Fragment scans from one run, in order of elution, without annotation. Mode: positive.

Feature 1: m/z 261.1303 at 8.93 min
MZ: 96.921; 114.096; 118.086; 158.076; 161.049; 186.108; 199.112; 200.089; 200.920; 201.083; 216.085; 228.190; 246.136; 249.900; 261.128
Height: 6; 16; 13; 9; 22; 13; 10; 16; 13; 17; 14; 12; 12; 11; 100

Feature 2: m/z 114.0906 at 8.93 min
MZ: 97.064; 114.090
Height: 16; 100

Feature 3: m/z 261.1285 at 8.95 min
MZ: 111.075; 113.079; 123.039; 143.832; 172.092; 175.078; 186.110; 201.108; 211.038; 261.127
Height: 19; 17; 18; 5; 15; 13; 18; 17; 2; 100

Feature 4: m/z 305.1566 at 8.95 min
MZ: 113.061; 167.045; 175.089; 183.048; 192.108; 217.886; 219.874; 230.098; 236.887; 249.133; 250.900; 261.897; 279.116; 280.096; 285.276; 300.690; 301.259; 303.212; 305.155
Height: 27; 27; 24; 19; 25; 19; 17; 27; 20; 15; 21; 17; 16; 21; 26; 33; 13; 15; 100

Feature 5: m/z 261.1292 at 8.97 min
MZ: 135.098; 135.116; 152.131; 161.104; 172.100; 178.130; 189.076; 220.148; 220.960; 241.777; 244.126; 253.903; 256.918; 261.128
Height: 7; 8; 16; 12; 17; 15; 17; 12; 5; 20; 3; 9; 16; 100

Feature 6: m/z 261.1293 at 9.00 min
MZ: 122.079; 134.053; 174.101; 186.111; 191.099; 193.060; 214.979; 219.132; 225.179; 245.136; 259.032; 261.130
Height: 11; 16; 15; 30; 11; 9; 17; 14; 11; 5; 8; 100

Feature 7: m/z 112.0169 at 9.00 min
MZ: 83.062; 88.000; 93.934; 97.009; 100.010; 107.011; 109.018
Height: 36; 19; 48; 59; 100; 69; 64

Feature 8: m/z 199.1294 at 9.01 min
MZ: 135.114; 136.960; 137.964; 139.085; 155.978; 156.060; 159.978; 177.952; 179.973; 181.154; 187.956; 199.129
Height: 11; 30; 29; 29; 7; 34; 24; 14; 35; 8; 28; 100

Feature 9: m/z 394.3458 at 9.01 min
MZ: 107.965; 151.096; 151.152; 156.983; 158.962; 162.995; 170.999; 185.046; 191.002; 206.132; 209.088; 223.952; 227.965; 254.134; 303.253; 338.143; 367.189; 371.188; 376.234; 379.132; 391.218; 394.345
Height: 11; 13; 11; 13; 9; 13; 9; 12; 10; 13; 11; 10; 10; 37; 11; 12; 18; 16; 11; 15; 17; 100

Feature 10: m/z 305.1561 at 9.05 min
MZ: 139.031; 161.016; 172.095; 177.078; 178.998; 180.916; 198.969; 211.004; 227.122; 247.079; 259.135; 303.136; 305.155
Height: 49; 44; 45; 30; 60; 49; 57; 50; 32; 47; 50; 52; 100

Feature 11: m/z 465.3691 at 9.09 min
MZ: 82.988; 98.989; 148.117; 158.962; 172.121; 177.075; 193.121; 197.016; 226.945; 231.085; 234.120; 237.089; 242.860; 275.161; 283.782; 289.010; 289.148; 301.967; 341.188; 400.239; 439.663; 448.746
Height: 61; 60; 69; 63; 67; 52; 100; 76; 51; 54; 69; 62; 51; 54; 55; 55; 63; 68; 67; 51; 66; 73

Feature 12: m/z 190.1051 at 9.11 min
MZ: 87.045; 124.068; 130.086; 130.105; 136.957; 146.068; 147.043; 148.101; 149.077; 150.108; 172.093; 172.991; 188.082; 190.105
Height: 49; 31; 45; 21; 24; 16; 20; 20; 18; 21; 23; 21; 27; 100

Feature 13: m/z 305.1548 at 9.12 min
MZ: 90.973; 114.066; 116.970; 132.990; 137.967; 177.123; 184.888; 220.951; 224.118; 238.908; 249.124; 263.108; 285.277; 303.150; 303.198; 305.159
Height: 13; 12; 14; 18; 17; 7; 10; 16; 11; 10; 13; 11; 12; 17; 11; 100

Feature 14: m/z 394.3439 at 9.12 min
MZ: 168.041; 173.041; 177.112; 186.108; 202.990; 210.127; 227.956; 229.083; 239.046; 249.039; 254.097; 268.121; 281.126; 282.080; 329.242; 336.260; 354.206; 367.788; 377.300; 381.117; 386.143; 394.343
Height: 31; 20; 22; 29; 20; 23; 26; 27; 17; 23; 17; 29; 21; 24; 17; 18; 17; 16; 23; 19; 27; 100

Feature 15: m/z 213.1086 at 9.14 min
MZ: 107.052; 131.092; 140.906; 173.088; 195.122; 198.103; 213.108
Height: 21; 25; 19; 17; 30; 13; 100

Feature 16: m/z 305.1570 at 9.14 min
MZ: 113.064; 132.985; 133.102; 138.901; 147.079; 180.793; 183.123; 199.168; 202.993; 207.124; 238.906; 239.077; 249.124; 258.818; 269.049; 288.267; 289.196; 303.288; 305.154
Height: 37; 18; 26; 33; 24; 3; 29; 12; 14; 27; 33; 23; 26; 20; 20; 24; 13; 15; 100

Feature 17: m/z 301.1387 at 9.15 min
MZ: 80.947; 90.975; 133.086; 156.963; 167.081; 193.171; 198.972; 211.120; 224.977; 227.120; 234.893; 241.023; 242.062; 242.108; 266.181; 281.906; 283.173; 284.818; 285.133; 285.271; 299.177; 301.139
Height: 34; 25; 27; 37; 25; 37; 32; 37; 37; 22; 31; 37; 24; 34; 38; 25; 26; 35; 42; 22; 29; 100

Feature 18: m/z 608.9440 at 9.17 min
MZ: 81.031; 101.096; 108.085; 109.073; 115.075; 115.111; 117.089; 172.093; 173.151; 185.130; 214.154; 234.193; 243.177; 301.224; 308.218; 326.310; 356.796; 441.307; 563.389; 600.443; 606.502; 608.950
Height: 74; 63; 42; 35; 48; 43; 51; 36; 77; 33; 100; 35; 45; 40; 37; 38; 41; 42; 36; 42; 57; 71

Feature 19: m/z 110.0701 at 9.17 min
MZ: 87.892; 88.006; 93.044; 94.129; 97.006; 110.072
Height: 18; 15; 22; 18; 18; 100

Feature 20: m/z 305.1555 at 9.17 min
MZ: 90.976; 110.902; 128.947; 170.963; 185.009; 220.007; 221.877; 260.895; 286.286; 287.282; 289.155; 290.113; 305.155
Height: 15; 17; 14; 16; 18; 7; 14; 17; 10; 13; 23; 18; 100

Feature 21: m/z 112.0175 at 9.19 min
MZ: 100.010; 106.014; 109.017
Height: 100; 63; 68

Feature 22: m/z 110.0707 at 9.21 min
MZ: 97.011; 110.070
Height: 23; 100

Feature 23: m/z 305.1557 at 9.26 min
MZ: 90.977; 113.056; 138.018; 192.147; 238.905; 293.260; 303.146; 305.155
Height: 27; 32; 26; 30; 16; 22; 35; 100

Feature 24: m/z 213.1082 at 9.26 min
MZ: 95.059; 111.036; 130.088; 141.135; 153.131; 179.105; 195.121; 213.107
Height: 12; 33; 46; 29; 25; 29; 75; 100

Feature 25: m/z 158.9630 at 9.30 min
MZ: 90.977; 100.074; 114.958; 115.966
Height: 100; 15; 28; 15

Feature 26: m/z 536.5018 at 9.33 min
MZ: 109.098; 163.111; 215.159; 254.100; 267.073; 269.254; 280.256; 281.262; 284.274; 296.287; 298.275; 312.957; 326.295; 366.991; 371.139; 391.321; 401.134; 449.370; 466.951; 469.231; 519.488; 536.497
Height: 43; 37; 34; 33; 41; 34; 29; 36; 49; 30; 28; 32; 34; 28; 34; 30; 28; 34; 36; 30; 28; 100

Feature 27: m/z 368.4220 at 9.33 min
MZ: 96.923; 101.058; 109.098; 147.132; 162.995; 173.014; 190.113; 200.145; 200.990; 215.014; 216.921; 230.988; 243.939; 256.272; 271.127; 285.287; 287.171; 293.015; 299.963; 301.214; 332.301; 368.423
Height: 16; 17; 21; 15; 20; 16; 17; 16; 14; 13; 16; 14; 15; 15; 15; 16; 17; 13; 14; 17; 24; 100

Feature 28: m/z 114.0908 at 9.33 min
MZ: 100.016; 114.090
Height: 10; 100

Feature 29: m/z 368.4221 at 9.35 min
MZ: 90.976; 117.058; 158.964; 167.042; 172.051; 172.095; 184.889; 198.862; 213.106; 216.921; 254.877; 262.950; 276.750; 298.859; 298.976; 300.963; 301.212; 322.914; 334.763; 350.184; 366.272; 368.423
Height: 15; 14; 13; 17; 10; 10; 9; 17; 11; 9; 12; 10; 16; 11; 11; 13; 14; 11; 13; 12; 12; 100

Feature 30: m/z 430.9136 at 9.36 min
MZ: 119.086; 120.986; 156.020; 158.966; 190.105; 193.998; 226.952; 233.172; 254.087; 266.849; 280.027; 289.094; 293.107; 297.095; 316.120; 327.222; 362.916; 387.426; 429.205; 429.238; 429.280; 429.362
Height: 43; 44; 27; 100; 28; 45; 70; 55; 38; 45; 31; 43; 28; 37; 31; 42; 21; 42; 29; 36; 73; 31

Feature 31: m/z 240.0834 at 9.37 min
MZ: 80.953; 90.976; 122.101; 143.097; 158.081; 158.116; 172.098; 186.219; 204.048; 225.120; 226.042; 240.082
Height: 32; 50; 36; 29; 24; 12; 100; 19; 25; 19; 28; 87

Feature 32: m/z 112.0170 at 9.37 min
MZ: 94.046; 99.857; 104.062; 106.014
Height: 97; 85; 60; 100

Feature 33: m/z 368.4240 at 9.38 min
MZ: 82.939; 101.062; 105.066; 158.994; 161.084; 168.103; 190.901; 223.884; 240.962; 242.839; 255.061; 279.063; 296.253; 298.863; 299.207; 299.265; 301.211; 322.829; 330.876; 344.191; 351.294; 368.427
Height: 13; 9; 11; 10; 15; 13; 11; 17; 12; 14; 15; 17; 12; 14; 13; 15; 12; 11; 14; 17; 13; 100

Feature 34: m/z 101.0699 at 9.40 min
MZ: 99.046; 101.068
Height: 3; 100

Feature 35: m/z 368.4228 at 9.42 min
MZ: 96.919; 108.089; 135.001; 159.049; 184.895; 185.978; 213.164; 216.921; 232.893; 252.145; 254.093; 277.236; 290.963; 298.980; 307.966; 311.159; 312.989; 324.323; 328.889; 345.132; 351.212; 368.424
Height: 15; 17; 13; 12; 17; 9; 11; 13; 14; 13; 19; 4; 12; 16; 12; 8; 10; 15; 11; 11; 9; 100

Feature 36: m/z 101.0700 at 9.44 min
MZ: 101.072
Height: 100

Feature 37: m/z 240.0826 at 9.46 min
MZ: 80.946; 82.943; 90.975; 137.065; 142.157; 158.079; 170.799; 172.095; 172.134; 173.093; 174.075; 174.101; 195.118
Height: 30; 43; 12; 28; 32; 59; 16; 100; 5; 25; 13; 36; 26

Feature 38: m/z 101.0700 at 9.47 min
MZ: 88.997; 101.070
Height: 33; 100

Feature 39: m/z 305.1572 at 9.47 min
MZ: 101.066; 107.967; 126.067; 140.903; 158.964; 191.057; 200.129; 227.107; 236.025; 237.104; 238.061; 238.113; 240.869; 258.016; 289.280; 305.158
Height: 6; 19; 12; 18; 19; 13; 15; 8; 20; 13; 25; 14; 17; 6; 21; 100

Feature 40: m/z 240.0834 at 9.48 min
MZ: 90.979; 119.082; 124.831; 133.090; 144.105; 158.077; 172.097; 172.158; 173.103; 180.064; 195.123; 199.095; 240.082
Height: 18; 17; 25; 27; 20; 40; 69; 4; 19; 32; 16; 21; 100

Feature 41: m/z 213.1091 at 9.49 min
MZ: 107.025; 130.088; 133.086; 151.103; 152.087; 168.067; 169.076; 173.939; 179.097; 195.123; 205.109; 211.128; 213.107
Height: 27; 30; 31; 22; 36; 19; 36; 11; 27; 23; 20; 26; 100

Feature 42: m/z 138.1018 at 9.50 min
MZ: 80.949; 120.056; 138.102
Height: 22; 20; 100

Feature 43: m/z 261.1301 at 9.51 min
MZ: 101.060; 109.079; 156.043; 159.067; 167.078; 187.121; 190.097; 202.051; 204.068; 207.095; 220.190; 259.240; 261.131
Height: 4; 5; 5; 10; 7; 6; 7; 8; 6; 7; 2; 5; 100

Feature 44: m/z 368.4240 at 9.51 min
MZ: 90.977; 100.973; 158.964; 167.078; 189.109; 189.161; 224.974; 226.949; 232.899; 235.104; 252.193; 252.872; 271.838; 281.159; 287.127; 298.066; 304.124; 317.677; 323.261; 324.327; 338.155; 368.425
Height: 12; 9; 11; 8; 13; 9; 8; 9; 6; 7; 9; 8; 6; 6; 11; 10; 7; 6; 10; 7; 9; 100

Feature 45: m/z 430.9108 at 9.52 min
MZ: 80.949; 121.012; 149.094; 158.961; 160.031; 163.000; 172.098; 183.067; 184.973; 193.013; 199.977; 226.949; 240.062; 252.796; 354.779; 364.798; 367.209; 374.344; 429.181; 429.290; 429.330; 429.372
Height: 40; 58; 36; 44; 50; 38; 36; 38; 34; 43; 44; 100; 51; 37; 37; 43; 39; 44; 43; 38; 40; 83

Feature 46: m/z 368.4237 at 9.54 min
MZ: 90.972; 101.058; 117.090; 133.097; 138.101; 148.912; 166.085; 194.009; 249.934; 254.094; 271.157; 273.190; 279.110; 283.160; 300.946; 301.170; 301.215; 329.056; 330.370; 351.246; 355.885; 368.425
Height: 9; 12; 11; 7; 10; 14; 6; 8; 6; 12; 7; 7; 11; 15; 11; 13; 6; 9; 4; 11; 8; 100

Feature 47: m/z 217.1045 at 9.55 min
MZ: 80.947; 86.055; 90.974; 100.119; 121.102; 128.945; 133.079; 148.933; 158.084; 162.105; 169.951; 198.028; 200.047; 217.104
Height: 41; 10; 9; 11; 9; 9; 4; 17; 13; 9; 11; 13; 10; 100

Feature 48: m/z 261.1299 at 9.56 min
MZ: 107.967; 124.095; 130.087; 135.006; 183.134; 186.113; 188.115; 192.867; 193.030; 197.997; 200.132; 202.801; 218.130; 220.072; 221.999; 234.093; 243.124; 261.130
Height: 10; 9; 8; 9; 8; 15; 7; 9; 11; 12; 8; 10; 9; 11; 13; 12; 9; 100

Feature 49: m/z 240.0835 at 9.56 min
MZ: 87.047; 90.978; 124.084; 142.154; 158.076; 172.099; 173.913; 240.082
Height: 31; 26; 29; 29; 18; 100; 12; 80

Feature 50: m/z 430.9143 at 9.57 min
MZ: 90.972; 149.031; 158.962; 181.050; 184.895; 198.865; 216.129; 216.922; 218.036; 226.953; 228.963; 235.128; 249.915; 254.103; 287.151; 294.961; 328.331; 394.193; 428.267; 428.306; 429.271; 429.321
Height: 50; 43; 44; 56; 74; 37; 39; 48; 58; 100; 39; 43; 36; 50; 37; 41; 65; 40; 40; 67; 40; 62

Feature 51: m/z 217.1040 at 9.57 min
MZ: 80.948; 82.945; 90.978; 101.060; 118.082; 125.123; 129.949; 133.928; 148.048; 150.021; 158.082; 159.055; 164.190; 166.037; 175.066; 176.949; 182.876; 193.976; 195.235; 198.126; 202.068; 217.105
Height: 20; 4; 14; 6; 5; 2; 6; 5; 4; 6; 19; 6; 6; 3; 6; 5; 4; 5; 3; 6; 5; 100

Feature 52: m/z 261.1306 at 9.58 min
MZ: 80.949; 90.977; 101.056; 134.999; 136.082; 136.976; 150.098; 177.017; 186.111; 192.955; 199.126; 200.782; 203.172; 216.919; 218.141; 220.119; 261.131
Height: 7; 8; 3; 7; 13; 6; 8; 7; 8; 8; 9; 8; 12; 7; 10; 6; 100

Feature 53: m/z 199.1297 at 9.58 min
MZ: 99.098; 127.121; 139.085; 158.091; 160.104; 171.093; 175.979; 182.057; 199.130
Height: 22; 18; 21; 25; 21; 10; 5; 14; 100

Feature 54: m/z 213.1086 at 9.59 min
MZ: 83.920; 130.089; 163.112; 172.082; 173.117; 177.099; 179.110; 195.118; 197.120; 213.106
Height: 11; 55; 46; 100; 40; 50; 50; 33; 63; 50

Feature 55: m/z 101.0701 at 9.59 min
MZ: 100.109; 100.506; 101.069; 101.107
Height: 30; 34; 100; 34

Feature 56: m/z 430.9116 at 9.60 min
MZ: 90.973; 158.966; 176.975; 207.061; 209.071; 218.923; 226.916; 226.948; 227.027; 238.841; 240.080; 242.935; 254.097; 259.173; 281.270; 296.870; 317.253; 364.119; 364.844; 428.732; 429.238; 429.282
Height: 40; 38; 31; 36; 48; 47; 52; 94; 41; 36; 39; 42; 36; 35; 36; 37; 32; 31; 36; 48; 31; 100

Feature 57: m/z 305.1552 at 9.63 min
MZ: 80.951; 113.061; 114.945; 135.156; 151.126; 158.959; 180.083; 186.108; 186.127; 207.098; 211.126; 218.150; 221.141; 223.982; 237.105; 240.799; 258.886; 262.935; 265.896; 273.811; 305.158
Height: 19; 21; 21; 10; 9; 20; 18; 14; 6; 20; 19; 12; 14; 14; 14; 5; 16; 16; 14; 14; 100

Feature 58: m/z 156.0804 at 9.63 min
MZ: 74.937; 129.872; 156.079
Height: 34; 22; 100

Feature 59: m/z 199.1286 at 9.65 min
MZ: 89.057; 114.088; 142.898; 148.983; 158.071; 158.962; 161.074; 170.096; 182.095; 199.130
Height: 33; 27; 27; 19; 32; 36; 31; 31; 19; 100

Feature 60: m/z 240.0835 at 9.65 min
MZ: 88.045; 125.085; 133.082; 158.080; 170.966; 172.097; 173.096; 174.007; 181.071; 183.075; 184.209; 198.078; 205.200; 240.083
Height: 22; 19; 12; 22; 15; 100; 35; 18; 26; 23; 24; 31; 22; 48

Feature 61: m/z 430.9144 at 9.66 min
MZ: 90.973; 158.964; 162.992; 173.080; 177.049; 216.925; 217.924; 226.950; 249.906; 294.938; 295.092; 301.906; 314.148; 321.135; 330.193; 359.181; 362.917; 371.293; 428.161; 429.236; 429.279; 429.326
Height: 22; 31; 22; 23; 30; 28; 25; 100; 22; 23; 23; 22; 26; 22; 28; 21; 22; 26; 27; 21; 34; 27

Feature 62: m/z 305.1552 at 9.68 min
MZ: 113.056; 129.015; 135.010; 138.902; 148.045; 166.098; 186.114; 192.031; 238.841; 247.033; 248.184; 264.125; 268.274; 269.865; 305.157
Height: 8; 1; 19; 5; 11; 14; 8; 9; 13; 11; 11; 7; 5; 7; 100

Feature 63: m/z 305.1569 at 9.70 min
MZ: 90.977; 121.067; 138.905; 179.118; 235.921; 245.139; 249.027; 258.911; 285.815; 303.129; 303.181; 305.154
Height: 19; 22; 17; 14; 19; 20; 17; 17; 12; 15; 22; 100

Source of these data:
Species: Homo sapiens
Mass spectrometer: maXis
Run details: material: skin swab, Foot; treatment: personal products before study; time: week 0; clinical group: healthy; method: C18 positive ESI, maXis Q-TOF
Title: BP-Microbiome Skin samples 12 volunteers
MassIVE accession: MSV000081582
